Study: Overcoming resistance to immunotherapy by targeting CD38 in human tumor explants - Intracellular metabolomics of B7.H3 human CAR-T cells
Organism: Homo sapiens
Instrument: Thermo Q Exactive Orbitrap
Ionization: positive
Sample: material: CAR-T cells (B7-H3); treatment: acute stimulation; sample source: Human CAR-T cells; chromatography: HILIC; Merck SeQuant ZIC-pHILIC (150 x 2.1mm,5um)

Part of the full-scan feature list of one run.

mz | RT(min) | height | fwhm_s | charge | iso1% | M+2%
186.160 | 8.92 | 4.6e5 | 29 | - | - | -
152.118 | 8.92 | 3.5e5 | 23 | - | - | -
86.096 | 8.94 | 2.6e6 | 14 | - | - | -
296.098 | 8.94 | 1.6e6 | 10 | - | - | -
132.082 | 8.94 | 1.1e6 | 13 | - | - | -
431.147 | 8.94 | 8.3e5 | 8 | - | - | -
104.117 | 8.94 | 4.8e5 | 9 | - | - | -
278.141 | 8.94 | 4.6e5 | 7 | - | - | -
781.873 | 8.94 | 3.8e5 | 9 | - | - | -
257.999 | 8.96 | 2.4e6 | 14 | - | - | -
86.060 | 8.96 | 1.5e6 | 17 | - | - | -
258.225 | 8.96 | 1.5e6 | 14 | - | - | -
104.078 | 8.96 | 1.1e6 | 10 | - | - | -
104.136 | 8.96 | 6.9e5 | 11 | - | - | -
468.122 | 8.96 | 6.5e5 | 9 | - | - | -
105.104 | 8.98 | 1.5e6 | 17 | - | - | -
290.135 | 8.98 | 6.3e5 | 17 | - | - | -
258.219 | 9.00 | 1.2e6 | 8 | - | - | -
114.055 | 9.00 | 6.2e5 | 11 | - | - | -
405.210 | 9.00 | 5.6e5 | 17 | - | - | -
303.082 | 9.02 | 7.6e5 | 15 | - | - | -
162.076 | 9.02 | 4.4e5 | 15 | - | - | -
172.108 | 9.02 | 3.1e5 | 8 | - | - | -
211.019 | 9.04 | 1.8e6 | 14 | - | - | -
104.135 | 9.04 | 1.1e6 | 12 | - | - | -
345.057 | 9.04 | 8.7e5 | 17 | - | - | -
293.011 | 9.04 | 7.5e5 | 13 | - | - | -
288.056 | 9.04 | 6.3e5 | 13 | - | - | -
118.066 | 9.04 | 6.3e5 | 16 | - | - | -
404.130 | 9.04 | 4.8e5 | 15 | - | - | -
104.095 | 9.04 | 4.8e5 | 11 | - | - | -
165.080 | 9.04 | 4.6e5 | 5 | - | - | -
256.105 | 9.04 | 4.4e5 | 14 | - | - | -
89.071 | 9.04 | 3.0e5 | 8 | - | - | -
212.103 | 9.06 | 1.9e6 | 11 | 1 | 12 | -
309.130 | 9.06 | 1.2e6 | 10 | - | - | -
430.110 | 9.06 | 1.1e6 | 13 | - | - | -
104.080 | 9.06 | 6.7e5 | 16 | - | - | -
226.993 | 9.06 | 4.3e5 | 10 | - | - | -
200.056 | 9.06 | 3.4e5 | 15 | - | - | -
314.993 | 9.06 | 3.2e5 | 6 | - | - | -
183.077 | 9.06 | 3.1e5 | 47 | - | - | -
154.057 | 9.06 | 3.1e5 | 7 | - | - | -
247.093 | 9.08 | 1.5e6 | 12 | 1 | 15 | -
217.130 | 9.08 | 1.2e6 | 12 | - | - | -
182.085 | 9.08 | 1.1e6 | 20 | - | - | -
258.061 | 9.08 | 9.2e5 | 21 | - | - | -
244.082 | 9.08 | 3.6e5 | 16 | - | - | -
229.130 | 9.10 | 1.1e6 | 12 | - | - | -
194.103 | 9.10 | 1.0e6 | 14 | - | - | -
188.103 | 9.10 | 9.3e5 | 12 | - | - | -
119.045 | 9.10 | 8.4e5 | 12 | - | - | -
165.081 | 9.10 | 5.5e5 | 9 | - | - | -
367.039 | 9.10 | 3.3e5 | 10 | - | - | -
279.119 | 9.10 | 3.0e5 | 12 | - | - | -
201.135 | 9.11 | 1.5e6 | 13 | - | - | -
155.045 | 9.11 | 1.5e6 | 9 | - | - | -
173.056 | 9.11 | 1.1e6 | 21 | - | - | -
165.095 | 9.11 | 5.7e5 | 9 | - | - | -
165.094 | 9.11 | 5.5e5 | 14 | - | - | -
280.102 | 9.11 | 5.3e5 | 16 | - | - | -
307.027 | 9.11 | 5.1e5 | 8 | - | - | -
259.093 | 9.11 | 4.9e5 | 15 | - | - | -
297.057 | 9.11 | 4.2e5 | 10 | - | - | -
346.125 | 9.11 | 4.1e5 | 8 | - | - | -
330.130 | 9.11 | 4.1e5 | 10 | - | - | -
266.115 | 9.11 | 3.8e5 | 24 | - | - | -
386.120 | 9.11 | 3.3e5 | 17 | - | - | -
129.102 | 9.11 | 3.0e5 | 12 | - | - | -
192.087 | 9.11 | 3.0e5 | 8 | - | - | -
262.092 | 9.13 | 3.2e5 | 12 | - | - | -
248.035 | 9.15 | 5.2e5 | 10 | - | - | -
233.113 | 9.15 | 3.2e5 | 17 | - | - | -
214.033 | 9.15 | 3.0e5 | 7 | - | - | -
323.095 | 9.17 | 1.8e6 | 16 | - | - | -
224.082 | 9.17 | 7.7e5 | 12 | - | - | -
435.159 | 9.17 | 7.4e5 | 9 | - | - | -
345.077 | 9.17 | 5.1e5 | 15 | - | - | -
266.161 | 9.17 | 3.7e5 | 30 | - | - | -
331.162 | 9.17 | 3.3e5 | 29 | - | - | -
218.114 | 9.17 | 3.1e5 | 18 | - | - | -
385.136 | 9.17 | 3.0e5 | 28 | - | - | -
86.097 | 9.19 | 2.5e6 | 15 | - | - | -
229.119 | 9.19 | 1.1e6 | 12 | - | - | -
179.082 | 9.19 | 8.8e5 | 44 | - | - | -
220.075 | 9.19 | 7.8e5 | 12 | - | - | -
316.114 | 9.19 | 4.4e5 | 20 | - | - | -
140.082 | 9.21 | 9.3e5 | 31 | - | - | -
122.071 | 9.21 | 8.0e5 | 27 | - | - | -
141.066 | 9.21 | 5.3e5 | 23 | - | - | -
155.107 | 9.21 | 4.8e5 | 524 | - | - | -
128.954 | 9.21 | 4.6e5 | 14 | - | - | -
216.098 | 9.21 | 3.9e5 | 24 | - | - | -
112.112 | 9.21 | 3.7e5 | 49 | - | - | -
130.045 | 9.23 | 9.6e5 | 10 | - | - | -
139.018 | 9.23 | 3.8e5 | 483 | - | - | -
367.150 | 9.23 | 3.1e5 | 17 | - | - | -
228.098 | 9.25 | 2.4e6 | 17 | - | - | -
191.041 | 9.25 | 5.9e5 | 6 | - | - | -
151.048 | 9.25 | 4.8e5 | 9 | - | - | -
225.054 | 9.25 | 4.2e5 | 9 | - | - | -
130.089 | 9.25 | 4.1e5 | 8 | - | - | -
686.099 | 9.25 | 4.0e5 | 8 | - | - | -
185.033 | 9.25 | 3.2e5 | 8 | - | - | -
147.070 | 9.27 | 1.2e6 | 14 | - | - | -
130.054 | 9.27 | 9.3e5 | 14 | - | - | -
147.069 | 9.27 | 5.3e5 | 12 | - | - | -
147.029 | 9.27 | 4.5e5 | 15 | - | - | -
130.043 | 9.27 | 4.4e5 | 12 | - | - | -
144.048 | 9.27 | 3.7e5 | 20 | - | - | -
110.027 | 9.29 | 2.3e6 | 10 | - | - | -
153.066 | 9.29 | 8.2e5 | 19 | - | - | -
542.070 | 9.29 | 4.8e5 | 13 | - | - | -
314.135 | 9.29 | 3.7e5 | 59 | - | - | -
250.105 | 9.29 | 3.6e5 | 16 | - | - | -
332.562 | 9.31 | 2.4e6 | 12 | 2 | 27 | -
148.074 | 9.31 | 1.7e6 | 12 | - | - | -
169.986 | 9.31 | 1.5e6 | 21 | - | - | -
136.062 | 9.31 | 8.6e5 | 34 | - | - | -
353.082 | 9.31 | 8.3e5 | 15 | - | - | -
73.790 | 9.31 | 3.4e5 | 12 | - | - | -
198.088 | 9.31 | 3.2e5 | 12 | - | - | -
105.111 | 9.33 | 1.9e6 | 6 | - | - | -
209.077 | 9.33 | 1.0e6 | 12 | - | - | -
232.082 | 9.33 | 9.5e5 | 14 | - | - | -
420.016 | 9.33 | 5.3e5 | 14 | - | - | -
291.083 | 9.33 | 4.4e5 | 18 | - | - | -
212.104 | 9.35 | 4.8e5 | 6 | - | - | -
315.154 | 9.35 | 4.4e5 | 14 | - | - | -
90.092 | 9.35 | 3.8e5 | 34 | - | - | -
143.049 | 9.37 | 5.4e5 | 7 | - | - | -
251.037 | 9.38 | 2.1e6 | 10 | - | - | -
523.049 | 9.38 | 1.6e6 | 10 | - | - | -
773.078 | 9.38 | 1.2e6 | 9 | 1 | 24 | 26
147.084 | 9.38 | 9.9e5 | 13 | - | - | -
127.022 | 9.38 | 6.4e5 | 13 | - | - | -
108.012 | 9.38 | 6.3e5 | 12 | - | - | -
249.103 | 9.38 | 5.9e5 | 13 | - | - | -
168.113 | 9.38 | 5.2e5 | 28 | - | - | -
212.091 | 9.38 | 4.6e5 | 13 | - | - | -
403.147 | 9.38 | 4.4e5 | 13 | - | - | -
243.098 | 9.38 | 3.6e5 | 16 | - | - | -
146.081 | 9.38 | 3.4e5 | 134 | - | - | -
360.151 | 9.38 | 3.4e5 | 13 | - | - | -
279.159 | 9.38 | 3.3e5 | 481 | - | - | -
127.019 | 9.38 | 3.2e5 | 14 | - | - | -
167.049 | 9.40 | 1.9e6 | 12 | - | - | -
86.097 | 9.40 | 1.7e6 | 20 | - | - | -
501.067 | 9.40 | 7.5e5 | 8 | - | - | -
157.061 | 9.40 | 6.9e5 | 20 | - | - | -
263.003 | 9.40 | 3.8e5 | 10 | - | - | -
626.081 | 9.40 | 3.6e5 | 8 | - | - | -
148.004 | 9.42 | 2.3e6 | 15 | - | - | -
126.018 | 9.42 | 5.0e5 | 8 | - | - | -
376.052 | 9.42 | 3.2e5 | 12 | - | - | -
398.034 | 9.44 | 1.4e6 | 13 | - | - | -
268.103 | 9.44 | 1.1e6 | 10 | - | - | -
156.113 | 9.44 | 6.3e5 | 24 | - | - | -
202.083 | 9.44 | 5.5e5 | 10 | - | - | -
548.127 | 9.44 | 4.2e5 | 9 | - | - | -
273.019 | 9.44 | 3.8e5 | 12 | - | - | -
177.040 | 9.44 | 3.6e5 | 10 | - | - | -
173.137 | 9.44 | 3.0e5 | 28 | - | - | -
87.055 | 9.46 | 1.2e6 | 9 | - | - | -
116.034 | 9.46 | 1.0e6 | 9 | - | - | -
346.125 | 9.46 | 7.6e5 | 14 | 1 | 14 | -
250.093 | 9.46 | 7.5e5 | 28 | - | - | -
365.106 | 9.46 | 7.3e5 | 13 | - | - | -
115.076 | 9.46 | 4.2e5 | 30 | - | - | -
155.043 | 9.48 | 1.1e6 | 10 | - | - | -
146.981 | 9.48 | 8.5e5 | 44 | - | - | -
473.121 | 9.48 | 8.2e5 | 8 | 1 | 19 | -
298.040 | 9.48 | 6.5e5 | 10 | - | - | -
457.159 | 9.48 | 4.1e5 | 15 | - | - | -
136.087 | 9.50 | 1.4e6 | 24 | 1 | 10 | -
445.094 | 9.50 | 1.4e6 | 10 | 1 | 13 | -
128.034 | 9.50 | 7.5e5 | 29 | - | - | -
358.125 | 9.50 | 4.2e5 | 47 | - | - | -
119.090 | 9.50 | 3.8e5 | 52 | - | - | -
227.067 | 9.50 | 3.6e5 | 15 | - | - | -
174.040 | 9.50 | 3.5e5 | 41 | - | - | -
144.982 | 9.52 | 1.9e6 | 54 | - | - | -
199.072 | 9.52 | 3.4e5 | 12 | - | - | -
190.071 | 9.52 | 3.4e5 | 12 | - | - | -
187.144 | 9.52 | 3.3e5 | 32 | - | - | -
254.114 | 9.54 | 5.2e5 | 32 | - | - | -
221.003 | 9.54 | 4.7e5 | 13 | - | - | -
245.077 | 9.56 | 1.9e6 | 17 | 1 | 12 | -
285.070 | 9.56 | 1.5e6 | 10 | 1 | 11 | -
213.087 | 9.56 | 1.2e6 | 22 | - | - | -
177.087 | 9.56 | 4.6e5 | 27 | - | - | -
227.114 | 9.58 | 1.3e6 | 14 | 1 | 13 | -
105.074 | 9.58 | 1.3e6 | 12 | 1 | 11 | -
293.098 | 9.58 | 8.5e5 | 19 | - | - | -
237.108 | 9.58 | 7.4e5 | 16 | - | - | -
128.071 | 9.58 | 4.5e5 | 12 | - | - | -
361.086 | 9.58 | 4.4e5 | 14 | - | - | -
342.103 | 9.58 | 3.6e5 | 17 | - | - | -
101.060 | 9.58 | 3.3e5 | 12 | - | - | -
246.109 | 9.60 | 2.2e6 | 15 | 1 | 9 | -
